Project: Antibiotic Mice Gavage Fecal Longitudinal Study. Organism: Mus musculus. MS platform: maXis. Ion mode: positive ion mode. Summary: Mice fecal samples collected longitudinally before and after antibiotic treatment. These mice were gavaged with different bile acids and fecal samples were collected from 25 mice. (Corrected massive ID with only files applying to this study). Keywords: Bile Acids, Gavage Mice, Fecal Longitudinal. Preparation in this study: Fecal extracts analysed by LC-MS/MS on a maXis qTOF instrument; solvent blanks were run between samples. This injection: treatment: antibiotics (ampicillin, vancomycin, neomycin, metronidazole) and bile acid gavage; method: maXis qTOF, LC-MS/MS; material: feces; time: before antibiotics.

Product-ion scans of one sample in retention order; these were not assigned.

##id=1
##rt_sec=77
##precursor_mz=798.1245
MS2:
160.037;4
160.076;100
161.045;4
161.077;13
174.044;5
177.103;13
179.054;4
419.936;4
436.128;4
509.883;4
545.018;4
622.036;16

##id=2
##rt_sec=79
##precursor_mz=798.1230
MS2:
160.076;100
161.079;22
177.100;12
274.090;4
496.027;4
622.033;16
735.927;4
794.967;4

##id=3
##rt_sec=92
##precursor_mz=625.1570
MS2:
393.973;6
415.969;3
455.982;3
475.993;4
477.989;7
540.006;12
541.011;4
558.017;5
622.029;100
623.030;29

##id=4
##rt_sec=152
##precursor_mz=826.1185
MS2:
138.054;7
169.071;4
170.079;4
188.022;4
188.039;4
188.071;65
189.073;7
204.088;8
205.097;31
207.002;5
221.103;6
225.097;4
230.109;4
277.156;6
283.025;8
540.008;4
622.031;100
623.029;17

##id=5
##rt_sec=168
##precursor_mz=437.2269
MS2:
157.102;5
161.091;5
162.054;6
175.118;27
185.087;6
194.093;5
195.078;10
208.060;12
209.088;6
229.117;6
230.042;100
231.054;7
242.114;5
265.078;6
278.111;5
377.134;6
403.236;15
421.191;6

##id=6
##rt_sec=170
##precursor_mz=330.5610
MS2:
84.081;5
110.072;4
130.085;14
144.044;8
162.055;100
163.059;7
190.047;4
208.061;21
210.038;5
238.039;7
246.004;10
254.035;6
256.049;8
264.018;15
267.210;4
268.185;14
282.028;44
300.033;10

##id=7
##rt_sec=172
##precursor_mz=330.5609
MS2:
130.086;7
134.061;4
144.042;4
162.055;100
163.058;15
190.049;8
202.018;4
206.013;4
208.060;8
224.029;5
238.038;12
246.006;13
252.015;6
256.048;8
264.016;13
268.186;5
282.027;54
283.034;8

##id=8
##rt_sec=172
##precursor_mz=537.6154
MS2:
162.056;41
163.058;9
190.048;39
191.055;6
208.060;100
209.062;8
282.033;9
453.060;64
454.059;11
471.070;21

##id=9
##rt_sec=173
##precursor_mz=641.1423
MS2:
162.057;16
190.050;20
191.055;3
208.060;100
209.063;11
230.041;32
231.043;3
453.059;61
454.064;13
455.067;4
471.071;9

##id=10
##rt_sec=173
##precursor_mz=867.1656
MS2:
162.054;11
187.105;3
190.045;9
208.061;48
209.063;7
452.874;3
453.060;100
454.053;12
455.056;4
471.071;15
472.081;9
488.316;4
491.115;3
502.322;5
704.399;8

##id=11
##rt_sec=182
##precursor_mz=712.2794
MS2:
127.041;5
150.056;5
157.132;7
211.115;6
229.075;5
259.048;6
267.133;6
267.174;6
314.169;9
330.118;71
331.116;12
332.127;9
340.115;6
348.132;100
349.136;16
365.164;6
370.110;16
630.124;5

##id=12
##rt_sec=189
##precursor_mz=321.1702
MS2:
91.055;7
104.053;11
107.054;8
129.102;14
130.088;16
136.075;72
137.079;9
146.064;20
147.113;27
160.074;14
162.055;67
175.097;8
176.074;7
201.127;9
223.108;100
224.112;13
251.102;11
260.198;20

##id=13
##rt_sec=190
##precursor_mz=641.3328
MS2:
119.054;8
136.077;100
146.059;8
147.115;23
201.120;9
213.120;9
219.079;11
223.109;8
225.074;9
260.198;18
261.194;8
364.129;23
365.143;11
382.145;22
423.260;10
468.233;8
510.297;10
641.338;32

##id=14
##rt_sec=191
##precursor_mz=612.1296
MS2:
120.084;4
129.101;7
146.061;10
147.114;4
159.091;4
174.055;9
192.065;5
230.007;13
248.022;25
249.027;4
266.033;95
267.034;14
284.043;8
421.069;100
422.075;22
423.071;4
439.084;18
496.240;4

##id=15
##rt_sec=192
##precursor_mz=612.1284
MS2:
89.073;5
136.073;5
138.054;5
146.057;9
159.085;5
192.064;8
230.010;23
248.022;37
266.035;97
267.033;14
270.030;6
284.042;9
322.143;5
421.073;100
421.180;21
422.078;23
423.078;5
439.082;22

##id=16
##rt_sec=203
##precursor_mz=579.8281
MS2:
87.057;19
101.072;16
147.113;34
196.144;23
197.126;44
200.141;19
214.153;100
215.156;14
218.146;19
224.135;31
225.124;21
228.132;18
242.148;25
294.137;14
339.163;40
340.163;22
356.192;22
424.263;23

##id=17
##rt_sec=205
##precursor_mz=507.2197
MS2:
109.025;3
110.073;6
111.070;4
130.061;4
130.089;4
137.066;5
147.113;7
192.116;3
248.138;3
262.196;4
264.113;4
264.143;3
265.068;12
265.105;100
266.104;19
321.112;4
333.665;3
489.302;3

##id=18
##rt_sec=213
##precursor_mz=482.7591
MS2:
136.073;10
156.084;7
175.114;20
176.088;19
182.053;6
187.143;100
188.143;15
199.177;8
213.087;7
215.139;73
216.141;19
279.150;6
289.173;6
300.116;11
319.157;6
338.181;8
425.210;32
426.201;9

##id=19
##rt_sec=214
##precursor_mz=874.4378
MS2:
186.123;29
214.117;45
263.137;36
300.130;31
313.187;35
314.184;16
399.200;29
400.203;12
427.233;24
484.250;16
501.276;23
513.239;10
595.286;32
596.284;10
612.307;100
613.314;30
614.328;10
874.441;32

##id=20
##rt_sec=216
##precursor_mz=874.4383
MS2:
186.124;16
214.118;60
263.136;48
300.127;32
313.184;48
371.201;13
399.197;33
427.229;21
484.260;16
496.217;12
501.280;22
513.254;24
595.280;19
596.287;13
612.308;100
613.315;36
661.336;15
874.447;25

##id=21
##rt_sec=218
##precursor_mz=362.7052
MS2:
83.059;9
86.094;12
116.069;12
120.078;30
121.084;14
129.101;16
136.074;100
137.081;12
147.116;10
177.133;11
193.155;16
204.134;39
217.128;11
223.111;11
245.130;15
249.158;12
302.148;13
351.204;19

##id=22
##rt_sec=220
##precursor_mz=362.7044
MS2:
110.073;8
121.064;6
130.086;11
131.053;8
136.075;100
147.042;8
147.112;8
156.078;7
159.094;8
186.125;11
203.115;7
204.132;31
214.118;6
217.133;22
245.130;12
249.154;13
351.200;12
352.208;9

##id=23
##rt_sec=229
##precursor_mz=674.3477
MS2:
181.108;5
186.089;11
229.154;100
230.158;19
267.162;12
271.154;7
293.148;6
303.133;7
303.167;18
305.186;7
311.147;8
323.090;6
330.197;8
443.213;19
444.161;5
444.217;5
671.265;6
672.282;5

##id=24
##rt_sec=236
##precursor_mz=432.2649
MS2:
86.087;13
120.077;9
129.100;9
136.074;100
147.112;17
169.135;11
187.110;10
214.161;10
215.104;28
249.160;31
260.193;33
279.092;44
298.080;9
328.186;24
374.284;9
378.160;33
379.158;9
414.115;12

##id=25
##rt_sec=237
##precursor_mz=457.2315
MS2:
107.051;24
109.101;3
125.107;5
126.090;23
136.077;3
143.117;13
144.102;34
149.058;6
169.098;3
206.116;100
207.121;14
227.173;3
277.187;3
291.168;7
292.157;10
293.158;4
309.178;20
310.179;6

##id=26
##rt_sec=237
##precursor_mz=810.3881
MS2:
195.074;11
212.100;17
242.113;83
263.136;15
313.147;100
314.152;13
411.248;11
469.206;15
489.257;30
568.268;19
569.271;15
575.324;65
576.336;17
592.309;31
610.331;11
723.401;23
804.423;21
805.437;14

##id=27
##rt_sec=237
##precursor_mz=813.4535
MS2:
242.111;61
274.187;23
313.151;100
314.149;20
411.269;21
469.197;16
489.264;14
568.267;12
575.326;69
576.342;17
589.289;13
592.309;24
593.316;12
610.310;20
723.408;21
804.437;13
805.448;13
810.884;15

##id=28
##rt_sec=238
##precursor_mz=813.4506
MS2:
242.112;71
243.114;19
313.148;100
408.218;14
426.237;20
469.198;15
489.267;14
539.293;15
568.265;12
575.329;55
576.334;13
589.292;17
592.306;21
593.310;14
610.316;17
650.320;12
804.421;16
810.883;13

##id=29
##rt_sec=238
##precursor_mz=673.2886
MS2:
229.150;4
256.136;3
343.165;41
344.171;97
345.175;16
468.238;3
469.256;30
470.256;10
548.148;3
548.203;31
549.215;8
673.286;100

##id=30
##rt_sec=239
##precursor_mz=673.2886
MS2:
120.078;3
263.137;3
267.170;3
271.141;4
343.164;42
344.171;100
345.175;19
346.181;4
383.121;3
469.257;20
470.258;8
548.208;31
549.210;12
673.289;75
